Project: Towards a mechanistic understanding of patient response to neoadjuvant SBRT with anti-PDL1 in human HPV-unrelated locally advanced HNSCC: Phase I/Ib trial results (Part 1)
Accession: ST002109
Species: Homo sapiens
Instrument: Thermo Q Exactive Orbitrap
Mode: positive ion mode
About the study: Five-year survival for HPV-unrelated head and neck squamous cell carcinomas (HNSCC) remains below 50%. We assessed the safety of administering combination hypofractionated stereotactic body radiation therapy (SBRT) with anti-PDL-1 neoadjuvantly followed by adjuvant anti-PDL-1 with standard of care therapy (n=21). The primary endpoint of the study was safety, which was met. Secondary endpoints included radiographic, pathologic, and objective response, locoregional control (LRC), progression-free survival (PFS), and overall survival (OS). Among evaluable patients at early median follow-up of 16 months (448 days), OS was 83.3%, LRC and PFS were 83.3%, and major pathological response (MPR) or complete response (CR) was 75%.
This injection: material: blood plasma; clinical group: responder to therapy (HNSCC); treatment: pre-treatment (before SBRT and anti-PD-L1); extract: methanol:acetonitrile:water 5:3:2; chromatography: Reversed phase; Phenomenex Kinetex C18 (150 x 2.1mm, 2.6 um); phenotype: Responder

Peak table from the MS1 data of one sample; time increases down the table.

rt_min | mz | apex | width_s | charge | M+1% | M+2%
0.81 | 195.102 | 4.2e4 | 15 | - | - | -
0.81 | 403.968 | 3.5e4 | 5 | - | - | -
0.81 | 201.148 | 3.4e4 | 32 | - | - | -
0.81 | 170.958 | 3.4e4 | 7 | - | - | -
0.81 | 94.066 | 3.1e4 | 5 | - | - | -
0.81 | 95.050 | 2.8e4 | 4 | - | - | -
0.81 | 119.086 | 2.6e4 | 5 | - | - | -
0.82 | 69.071 | 3.5e4 | 14 | - | - | -
0.82 | 82.066 | 3.1e4 | 5 | - | - | -
0.82 | 119.082 | 3.1e4 | 8 | - | - | -
0.83 | 119.049 | 4.4e4 | 6 | - | - | -
0.84 | 147.044 | 4.4e4 | 7 | - | - | -
0.84 | 187.133 | 4.1e4 | 59 | - | - | -
0.84 | 762.179 | 2.9e4 | 4 | - | - | -
0.85 | 315.080 | 1.6e5 | 10 | - | - | -
0.85 | 383.983 | 1.4e5 | 6 | - | - | -
0.85 | 205.029 | 5.6e4 | 3 | - | - | -
0.85 | 162.058 | 3.8e4 | 12 | - | - | -
0.85 | 152.032 | 2.7e4 | 4 | - | - | -
0.85 | 172.956 | 1.3e5 | 23 | - | - | -
0.85 | 129.018 | 1.2e5 | 4 | - | - | -
0.85 | 147.029 | 8.8e4 | 4 | - | - | -
0.85 | 236.998 | 8.1e4 | 4 | - | - | -
0.85 | 214.003 | 7.7e4 | 21 | - | - | -
0.85 | 189.959 | 5.9e4 | 10 | - | - | -
0.85 | 443.986 | 5.6e4 | 8 | - | - | -
0.85 | 176.030 | 4.2e4 | 8 | - | - | -
0.85 | 230.990 | 4.2e4 | 3 | - | - | -
0.85 | 202.029 | 4.1e4 | 47 | - | - | -
0.85 | 281.922 | 3.8e4 | 2 | - | - | -
0.85 | 137.079 | 3.7e4 | 9 | - | - | -
0.85 | 149.940 | 3.6e4 | 10 | - | - | -
0.85 | 159.065 | 3.5e4 | 56 | - | - | -
0.85 | 220.954 | 3.1e4 | 3 | - | - | -
0.85 | 332.207 | 2.9e4 | 3 | - | - | -
0.86 | 193.034 | 1.3e5 | 4 | - | - | -
0.86 | 242.982 | 9.0e4 | 8 | - | - | -
0.86 | 175.024 | 8.3e4 | 4 | - | - | -
0.86 | 174.034 | 5.5e4 | 28 | - | - | -
0.86 | 382.989 | 4.8e4 | 7 | - | - | -
0.86 | 139.003 | 4.5e4 | 4 | - | - | -
0.86 | 127.058 | 3.3e4 | 19 | - | - | -
0.86 | 241.179 | 2.9e4 | 9 | - | - | -
0.86 | 199.046 | 2.9e4 | 7 | - | - | -
0.86 | 179.107 | 2.8e4 | 3 | - | - | -
0.86 | 157.050 | 2.7e4 | 5 | - | - | -
0.86 | 221.117 | 3.3e4 | 19 | - | - | -
0.87 | 150.077 | 2.3e4 | 4 | - | - | -
0.88 | 168.013 | 7.2e4 | 10 | - | - | -
0.88 | 174.953 | 4.5e4 | 21 | - | - | -
0.88 | 159.102 | 3.8e4 | 56 | - | - | -
0.88 | 112.062 | 3.7e4 | 5 | - | - | -
0.88 | 192.976 | 4.0e4 | 16 | - | - | -
0.88 | 227.164 | 3.9e4 | 57 | - | - | -
0.88 | 167.963 | 3.7e4 | 6 | - | - | -
0.89 | 137.071 | 3.3e4 | 10 | - | - | -
0.90 | 129.091 | 2.9e4 | 2 | - | - | -
0.90 | 110.522 | 2.8e4 | 4 | - | - | -
0.92 | 172.977 | 2.7e5 | 22 | - | - | -
0.92 | 190.979 | 6.7e4 | 19 | - | - | -
0.92 | 190.988 | 4.2e4 | 12 | - | - | -
0.92 | 363.036 | 3.2e4 | 16 | - | - | -
0.92 | 89.072 | 3.2e4 | 4 | - | - | -
0.92 | 203.091 | 2.3e4 | 2 | - | - | -
0.92 | 174.957 | 3.3e4 | 19 | - | - | -
0.93 | 183.065 | 4.2e4 | 58 | - | - | -
0.94 | 667.176 | 2.9e4 | 6 | - | - | -
0.94 | 149.953 | 3.8e4 | 16 | - | - | -
0.94 | 109.065 | 3.0e4 | 8 | - | - | -
0.94 | 198.112 | 3.0e4 | 14 | - | - | -
0.94 | 152.082 | 2.5e4 | 4 | - | - | -
0.95 | 171.065 | 3.2e4 | 7 | - | - | -
0.95 | 153.998 | 8.4e4 | 25 | - | - | -
0.95 | 510.186 | 3.7e4 | 6 | - | - | -
0.95 | 121.040 | 3.7e4 | 5 | - | - | -
0.95 | 113.097 | 3.3e4 | 20 | - | - | -
0.95 | 80.025 | 3.0e4 | 9 | - | - | -
0.95 | 194.975 | 2.6e4 | 2 | - | - | -
0.96 | 262.038 | 9.4e4 | 5 | - | - | -
0.96 | 97.065 | 3.5e4 | 21 | - | - | -
0.96 | 182.058 | 3.3e4 | 4 | - | - | -
0.96 | 214.107 | 2.3e4 | 4 | - | - | -
0.97 | 91.028 | 3.8e4 | 20 | - | - | -
0.97 | 109.076 | 2.9e4 | 7 | - | - | -
0.97 | 140.082 | 3.6e4 | 56 | - | - | -
0.98 | 89.507 | 4.3e4 | 37 | - | - | -
0.98 | 595.135 | 2.5e4 | 3 | - | - | -
0.99 | 218.048 | 2.3e5 | 4 | - | - | -
0.99 | 129.055 | 2.0e5 | 7 | - | - | -
0.99 | 205.086 | 6.8e4 | 61 | - | - | -
0.99 | 137.084 | 3.7e4 | 3 | - | - | -
0.99 | 82.066 | 3.2e4 | 14 | - | - | -
0.99 | 156.966 | 2.8e4 | 3 | - | - | -
0.99 | 100.048 | 2.6e4 | 3 | - | - | -
0.99 | 226.084 | 4.4e4 | 10 | - | - | -
0.99 | 94.546 | 4.3e4 | 42 | - | - | -
0.99 | 155.974 | 2.7e4 | 5 | - | - | -
1.01 | 239.149 | 2.5e4 | 4 | - | - | -
1.01 | 185.092 | 2.4e4 | 3 | - | - | -
1.01 | 184.060 | 3.4e4 | 13 | - | - | -
1.01 | 182.118 | 2.6e4 | 7 | - | - | -
1.02 | 120.045 | 2.2e5 | 8 | - | - | -
1.03 | 249.054 | 4.8e4 | 2 | - | - | -
1.04 | 212.092 | 3.8e4 | 29 | - | - | -
1.04 | 113.108 | 3.0e4 | 8 | - | - | -
1.04 | 129.091 | 2.7e4 | 4 | - | - | -
1.05 | 195.076 | 8.7e4 | 9 | - | - | -
1.05 | 122.547 | 1.3e5 | 25 | - | - | -
1.06 | 195.102 | 2.8e4 | 6 | - | - | -
1.07 | 144.982 | 5.3e4 | 55 | - | - | -
1.07 | 101.035 | 3.6e4 | 50 | - | - | -
1.07 | 263.149 | 2.7e4 | 4 | - | - | -
1.07 | 98.513 | 1.9e5 | 53 | - | - | -
1.07 | 181.988 | 3.1e4 | 12 | - | - | -
1.07 | 305.179 | 2.7e4 | 5 | - | - | -
1.08 | 99.056 | 1.6e5 | 68 | - | - | -
1.08 | 173.117 | 6.0e4 | 60 | - | - | -
1.08 | 164.067 | 3.1e4 | 5 | - | - | -
1.08 | 73.533 | 3.0e4 | 5 | - | - | -
1.09 | 129.055 | 2.0e5 | 3 | - | - | -
1.09 | 100.510 | 3.9e4 | 2 | - | - | -
1.09 | 182.093 | 3.9e4 | 48 | - | - | -
1.09 | 155.975 | 2.8e4 | 4 | - | - | -
1.09 | 106.050 | 2.8e4 | 2 | - | - | -
1.09 | 239.149 | 2.7e4 | 9 | - | - | -
1.09 | 119.082 | 2.6e4 | 5 | - | - | -
1.09 | 253.216 | 2.5e4 | 6 | - | - | -
1.09 | 150.014 | 5.5e4 | 50 | - | - | -
1.09 | 165.091 | 3.2e4 | 30 | - | - | -
1.10 | 85.077 | 2.2e5 | 50 | - | - | -
1.10 | 103.087 | 3.5e4 | 5 | - | - | -
1.10 | 172.018 | 3.4e4 | 17 | - | - | -
1.10 | 110.522 | 2.8e4 | 8 | - | - | -
1.10 | 163.112 | 2.8e4 | 8 | - | - | -
1.11 | 143.040 | 2.5e5 | 47 | - | - | -
1.11 | 130.008 | 1.8e5 | 47 | - | - | -
1.11 | 171.034 | 8.6e4 | 47 | - | - | -
1.11 | 153.033 | 4.9e4 | 50 | - | - | -
1.11 | 141.983 | 4.7e4 | 52 | - | - | -
1.11 | 137.071 | 3.2e4 | 30 | - | - | -
1.11 | 169.046 | 3.1e4 | 17 | - | - | -
1.11 | 125.043 | 3.0e4 | 31 | - | - | -
1.11 | 193.122 | 2.7e4 | 5 | - | - | -
1.11 | 199.029 | 6.4e4 | 52 | - | - | -
1.11 | 87.056 | 4.0e4 | 57 | - | - | -
1.11 | 116.002 | 2.4e4 | 5 | - | - | -
1.12 | 176.030 | 3.5e4 | 32 | - | - | -
1.12 | 210.112 | 2.8e4 | 10 | - | - | -
1.12 | 148.060 | 2.4e4 | 3 | - | - | -
1.13 | 120.981 | 3.6e4 | 11 | - | - | -
1.14 | 129.055 | 2.0e5 | 5 | - | - | -
1.14 | 190.017 | 5.8e4 | 11 | - | - | -
1.14 | 131.049 | 3.5e4 | 17 | - | - | -
1.14 | 301.141 | 3.5e4 | 4 | - | - | -
1.14 | 436.166 | 3.3e4 | 12 | - | - | -
1.14 | 263.149 | 2.9e4 | 2 | - | - | -
1.14 | 203.091 | 2.9e4 | 5 | - | - | -
1.14 | 208.097 | 2.6e4 | 2 | - | - | -
1.14 | 164.067 | 2.6e4 | 3 | - | - | -
1.14 | 192.065 | 2.4e4 | 6 | - | - | -
1.16 | 520.139 | 3.2e4 | 15 | - | - | -
1.17 | 148.018 | 1.7e5 | 50 | - | - | -
1.17 | 209.092 | 5.7e4 | 24 | - | - | -
1.17 | 85.048 | 3.0e4 | 4 | - | - | -
1.17 | 539.146 | 3.0e4 | 6 | - | - | -
1.17 | 111.541 | 2.9e4 | 2 | - | - | -
1.17 | 198.112 | 2.7e4 | 4 | - | - | -
1.17 | 179.118 | 2.6e4 | 8 | - | - | -
1.18 | 237.221 | 2.6e4 | 4 | - | - | -
1.19 | 100.012 | 3.8e4 | 39 | - | - | -
1.19 | 70.030 | 3.6e4 | 11 | - | - | -
1.19 | 80.025 | 3.0e4 | 13 | - | - | -
1.19 | 667.176 | 3.0e4 | 5 | - | - | -
1.20 | 129.055 | 2.1e5 | 2 | - | - | -
1.20 | 126.103 | 5.6e4 | 47 | - | - | -
1.20 | 411.093 | 4.3e4 | 33 | - | - | -
1.20 | 163.112 | 3.2e4 | 4 | - | - | -
1.20 | 297.242 | 3.2e4 | 29 | - | - | -
1.20 | 157.050 | 2.6e4 | 4 | - | - | -
1.20 | 144.037 | 2.3e4 | 4 | - | - | -
1.20 | 197.117 | 2.8e4 | 24 | - | - | -
1.21 | 374.097 | 3.2e4 | 9 | - | - | -
1.21 | 301.141 | 2.5e4 | 4 | - | - | -
1.21 | 204.123 | 2.5e4 | 6 | - | - | -
1.22 | 121.084 | 1.3e5 | 21 | - | - | -
1.22 | 128.019 | 1.2e5 | 50 | - | - | -
1.22 | 145.035 | 1.2e5 | 49 | - | - | -
1.22 | 133.050 | 4.1e4 | 57 | - | - | -
1.22 | 162.007 | 3.9e4 | 46 | - | - | -
1.22 | 241.179 | 3.5e4 | 29 | - | - | -
1.22 | 269.247 | 3.1e4 | 22 | - | - | -
1.22 | 331.284 | 2.9e4 | 4 | - | - | -
1.22 | 121.065 | 2.9e4 | 9 | - | - | -
1.22 | 613.163 | 2.8e4 | 4 | - | - | -
1.22 | 185.128 | 2.7e4 | 7 | - | - | -
1.22 | 179.107 | 2.6e4 | 15 | - | - | -
1.22 | 100.048 | 2.6e4 | 9 | - | - | -
1.22 | 148.097 | 2.6e4 | 4 | - | - | -
1.22 | 215.164 | 2.5e4 | 9 | - | - | -
1.22 | 203.091 | 2.4e4 | 3 | - | - | -
1.22 | 126.046 | 2.7e4 | 6 | - | - | -
1.23 | 119.086 | 2.9e4 | 10 | - | - | -
1.24 | 113.108 | 2.5e4 | 6 | - | - | -
1.24 | 146.060 | 2.4e4 | 4 | - | - | -
1.26 | 658.224 | 2.9e4 | 3 | - | - | -
1.26 | 163.112 | 2.5e4 | 8 | - | - | -
1.26 | 193.122 | 2.3e4 | 2 | - | - | -
1.26 | 174.953 | 2.8e4 | 4 | - | - | -
1.26 | 95.050 | 2.3e4 | 3 | - | - | -
1.27 | 180.990 | 2.0e4 | 2 | - | - | -
1.29 | 94.066 | 3.8e4 | 40 | - | - | -
1.29 | 152.082 | 2.8e4 | 4 | - | - | -
1.29 | 103.087 | 2.8e4 | 10 | - | - | -
1.29 | 168.055 | 2.7e4 | 7 | - | - | -
1.30 | 146.961 | 3.0e4 | 17 | - | - | -
1.32 | 76.077 | 2.6e4 | 2 | - | - | -
1.32 | 179.107 | 3.1e4 | 6 | - | - | -
1.33 | 129.055 | 2.0e5 | 4 | - | - | -
1.33 | 176.013 | 1.2e5 | 49 | - | - | -
1.33 | 126.972 | 6.9e4 | 54 | - | - | -
1.33 | 185.983 | 6.7e4 | 55 | - | - | -
1.33 | 337.075 | 6.0e4 | 34 | - | - | -
1.33 | 224.128 | 3.1e4 | 4 | - | - | -
1.33 | 263.149 | 2.9e4 | 13 | - | - | -
1.33 | 667.176 | 2.9e4 | 11 | - | - | -
1.33 | 157.050 | 2.8e4 | 5 | - | - | -
1.33 | 762.179 | 2.6e4 | 10 | - | - | -
1.33 | 253.216 | 2.6e4 | 7 | - | - | -
1.33 | 613.163 | 2.5e4 | 4 | - | - | -
1.33 | 174.957 | 2.5e4 | 2 | - | - | -
1.33 | 165.127 | 2.5e4 | 5 | - | - | -
1.33 | 155.974 | 2.4e4 | 5 | - | - | -
1.34 | 198.992 | 3.8e4 | 37 | - | - | -
1.34 | 301.141 | 2.8e4 | 18 | - | - | -
1.34 | 172.170 | 2.5e4 | 24 | - | - | -
1.34 | 227.022 | 2.5e4 | 5 | - | - | -
1.35 | 131.974 | 1.1e5 | 51 | - | - | -
1.35 | 120.981 | 3.7e4 | 26 | - | - | -
1.35 | 97.065 | 3.5e4 | 35 | - | - | -
1.35 | 174.128 | 2.6e4 | 3 | - | - | -
1.36 | 167.055 | 2.4e5 | 60 | - | - | -
1.36 | 82.538 | 1.4e5 | 51 | - | - | -
1.36 | 84.960 | 5.2e4 | 47 | - | - | -
1.36 | 99.513 | 6.8e4 | 51 | - | - | -
1.36 | 73.066 | 3.3e4 | 39 | - | - | -
1.36 | 100.510 | 3.1e4 | 13 | - | - | -
1.37 | 79.019 | 1.6e5 | 51 | - | - | -
1.37 | 88.024 | 1.4e5 | 48 | - | - | -
1.37 | 117.055 | 1.4e5 | 66 | - | - | -
1.37 | 157.122 | 6.0e4 | 60 | - | - | -
1.37 | 211.133 | 2.8e4 | 9 | - | - | -
1.37 | 227.200 | 1.0e5 | 65 | - | - | -
1.37 | 102.971 | 5.8e4 | 49 | - | - | -
1.37 | 69.034 | 5.3e4 | 60 | - | - | -
1.37 | 123.117 | 5.3e4 | 64 | - | - | -
1.37 | 154.967 | 4.8e4 | 49 | - | - | -
1.37 | 110.009 | 4.5e4 | 47 | - | - | -
1.37 | 152.036 | 4.3e4 | 42 | - | - | -
1.37 | 510.185 | 4.3e4 | 22 | - | - | -
1.37 | 332.206 | 4.1e4 | 28 | - | - | -
1.37 | 232.154 | 3.6e4 | 10 | - | - | -
1.37 | 520.139 | 3.5e4 | 7 | - | - | -
1.37 | 109.065 | 3.1e4 | 26 | - | - | -
1.37 | 200.201 | 3.0e4 | 9 | - | - | -
1.37 | 595.135 | 2.9e4 | 2 | - | - | -
1.37 | 112.062 | 2.8e4 | 5 | - | - | -
1.37 | 121.065 | 2.7e4 | 4 | - | - | -
1.37 | 208.097 | 2.6e4 | 7 | - | - | -
1.38 | 539.146 | 3.1e4 | 9 | - | - | -
1.38 | 266.139 | 2.7e4 | 11 | - | - | -
1.38 | 237.221 | 2.6e4 | 4 | - | - | -
1.39 | 169.046 | 2.5e4 | 2 | - | - | -
1.39 | 146.060 | 2.3e4 | 4 | - | - | -
1.39 | 150.077 | 3.0e4 | 5 | - | - | -
1.39 | 69.071 | 2.6e4 | 4 | - | - | -
1.40 | 129.055 | 2.1e5 | 2 | - | - | -
1.41 | 75.101 | 3.4e4 | 9 | - | - | -
1.41 | 201.148 | 3.3e4 | 11 | - | - | -
1.41 | 169.097 | 3.1e4 | 28 | - | - | -
1.41 | 297.242 | 2.9e4 | 4 | - | - | -
1.41 | 152.082 | 2.4e4 | 9 | - | - | -
1.41 | 120.024 | 1.8e5 | 47 | - | - | -
1.41 | 141.959 | 1.6e5 | 53 | - | - | -
1.41 | 159.969 | 1.5e5 | 51 | - | - | -
1.41 | 98.072 | 7.5e4 | 59 | - | - | -
1.41 | 70.013 | 6.2e4 | 47 | - | - | -
1.42 | 75.056 | 2.1e5 | 65 | - | - | -
1.42 | 87.092 | 7.6e4 | 27 | - | - | -
1.42 | 102.014 | 3.6e4 | 45 | - | - | -
1.42 | 172.018 | 3.2e4 | 11 | - | - | -
1.42 | 210.112 | 3.1e4 | 6 | - | - | -
1.42 | 174.957 | 3.0e4 | 8 | - | - | -
1.42 | 90.977 | 2.9e4 | 2 | - | - | -
1.42 | 305.179 | 2.8e4 | 10 | - | - | -
1.43 | 129.055 | 2.1e5 | 2 | - | - | -
1.43 | 127.058 | 3.5e4 | 36 | - | - | -
1.43 | 107.086 | 2.7e4 | 13 | - | - | -
1.43 | 116.002 | 2.7e4 | 4 | - | - | -
1.44 | 113.096 | 2.9e4 | 19 | - | - | -
1.44 | 239.149 | 2.6e4 | 4 | - | - | -
1.44 | 95.050 | 2.4e4 | 4 | - | - | -
1.44 | 163.112 | 2.3e4 | 2 | - | - | -
1.45 | 184.986 | 1.3e5 | 54 | - | - | -
1.45 | 122.020 | 5.0e4 | 47 | - | - | -
1.45 | 91.028 | 3.5e4 | 22 | - | - | -
1.45 | 165.091 | 2.8e4 | 2 | - | - | -
1.45 | 157.050 | 2.7e4 | 2 | - | - | -
1.45 | 193.122 | 2.6e4 | 6 | - | - | -
1.45 | 148.097 | 2.3e4 | 6 | - | - | -
1.46 | 73.533 | 2.6e4 | 4 | - | - | -
1.47 | 182.118 | 2.1e4 | 3 | - | - | -
1.48 | 172.018 | 2.8e4 | 2 | - | - | -
1.49 | 269.247 | 3.1e4 | 7 | - | - | -
1.49 | 69.071 | 2.4e4 | 4 | - | - | -
1.49 | 129.091 | 2.3e4 | 2 | - | - | -
1.50 | 73.066 | 3.0e4 | 5 | - | - | -
1.51 | 253.216 | 3.1e4 | 7 | - | - | -
1.51 | 211.133 | 2.9e4 | 7 | - | - | -
1.51 | 263.087 | 8.5e4 | 13 | - | - | -
1.51 | 121.029 | 2.6e4 | 5 | - | - | -
1.51 | 150.055 | 2.5e4 | 4 | - | - | -
1.52 | 129.055 | 2.2e5 | 2 | - | - | -
1.52 | 118.065 | 2.7e4 | 6 | - | - | -
1.53 | 374.097 | 3.4e4 | 14 | - | - | -
1.53 | 119.086 | 3.2e4 | 14 | - | - | -
1.53 | 100.048 | 2.8e4 | 9 | - | - | -
1.53 | 519.139 | 9.2e4 | 31 | - | - | -
1.53 | 762.178 | 2.5e4 | 2 | - | - | -
1.54 | 227.102 | 4.0e4 | 12 | - | - | -
1.54 | 85.040 | 3.8e4 | 59 | - | - | -
1.54 | 167.977 | 3.6e4 | 17 | - | - | -
1.54 | 141.051 | 2.8e4 | 4 | - | - | -
1.54 | 153.998 | 2.6e4 | 5 | - | - | -
1.55 | 202.107 | 3.7e4 | 55 | - | - | -
1.55 | 130.159 | 3.3e4 | 41 | - | - | -
1.55 | 109.065 | 2.9e4 | 11 | - | - | -
1.56 | 147.056 | 2.6e5 | 67 | - | - | -
1.56 | 200.972 | 2.1e5 | 56 | - | - | -
1.56 | 171.993 | 2.1e5 | 27 | - | - | -
1.56 | 146.053 | 1.3e5 | 64 | - | - | -
1.56 | 332.119 | 1.3e5 | 57 | - | - | -
1.56 | 315.093 | 1.2e5 | 58 | - | - | -
1.56 | 135.003 | 1.1e5 | 43 | - | - | -
1.56 | 360.151 | 1.0e5 | 46 | - | - | -
1.56 | 115.964 | 5.6e4 | 51 | - | - | -
1.56 | 186.981 | 5.6e4 | 52 | - | - | -
1.56 | 216.123 | 4.5e4 | 60 | - | - | -
1.56 | 112.067 | 4.3e4 | 25 | - | - | -
1.56 | 168.016 | 3.7e4 | 37 | - | - | -
1.56 | 75.101 | 3.6e4 | 8 | - | - | -
1.56 | 161.970 | 3.5e4 | 37 | - | - | -
1.56 | 109.076 | 3.4e4 | 28 | - | - | -
1.56 | 167.081 | 3.2e4 | 33 | - | - | -
1.56 | 125.024 | 3.0e4 | 4 | - | - | -
1.56 | 197.117 | 2.9e4 | 6 | - | - | -
1.56 | 125.043 | 2.9e4 | 8 | - | - | -
1.56 | 148.977 | 1.3e5 | 43 | - | - | -
1.56 | 156.042 | 9.2e4 | 17 | - | - | -
1.56 | 139.988 | 9.2e4 | 55 | - | - | -
1.56 | 130.967 | 8.9e4 | 40 | - | - | -
1.56 | 111.985 | 6.5e4 | 53 | - | - | -
1.56 | 156.966 | 3.9e4 | 39 | - | - | -
1.56 | 510.185 | 3.6e4 | 7 | - | - | -
1.56 | 204.123 | 3.3e4 | 15 | - | - | -
1.57 | 128.951 | 2.1e5 | 55 | - | - | -
1.57 | 139.982 | 2.0e5 | 29 | - | - | -
1.57 | 201.076 | 5.4e4 | 59 | - | - | -
1.57 | 73.029 | 3.5e4 | 49 | - | - | -
1.57 | 211.133 | 3.1e4 | 4 | - | - | -
1.57 | 75.045 | 3.1e4 | 14 | - | - | -
1.57 | 297.242 | 3.0e4 | 10 | - | - | -
1.58 | 144.066 | 2.9e5 | 79 | - | - | -
1.58 | 140.071 | 9.7e4 | 52 | - | - | -
1.58 | 168.077 | 6.2e4 | 66 | - | - | -
1.58 | 137.071 | 3.3e4 | 4 | - | - | -
1.58 | 215.164 | 3.2e4 | 6 | - | - | -
1.58 | 129.055 | 2.2e5 | 14 | - | - | -
1.58 | 101.035 | 3.2e4 | 6 | - | - | -
1.58 | 80.026 | 2.9e4 | 4 | - | - | -
1.59 | 221.051 | 9.9e4 | 15 | - | - | -
1.59 | 162.112 | 4.4e4 | 19 | - | - | -
1.60 | 111.044 | 1.1e5 | 68 | - | - | -
1.60 | 114.972 | 1.1e5 | 52 | - | - | -
1.60 | 171.138 | 5.2e4 | 61 | - | - | -
1.60 | 129.091 | 3.3e4 | 10 | - | - | -
1.60 | 120.066 | 3.1e4 | 21 | - | - | -
1.60 | 389.973 | 3.7e4 | 22 | - | - | -
1.60 | 133.101 | 3.1e4 | 3 | - | - | -
1.60 | 89.507 | 2.6e4 | 3 | - | - | -
1.63 | 109.076 | 2.9e4 | 3 | - | - | -
1.63 | 363.036 | 9.4e4 | 13 | - | - | -
1.63 | 323.980 | 8.3e4 | 11 | - | - | -
1.63 | 244.014 | 7.5e4 | 9 | - | - | -
1.63 | 73.066 | 3.4e4 | 7 | - | - | -
1.64 | 186.956 | 2.2e5 | 40 | - | - | -
1.64 | 176.972 | 2.2e5 | 37 | - | - | -
1.64 | 169.977 | 1.4e5 | 55 | - | - | -
1.64 | 121.040 | 5.2e4 | 5 | - | - | -
1.64 | 197.154 | 5.1e4 | 61 | - | - | -
1.64 | 230.982 | 4.8e4 | 25 | - | - | -
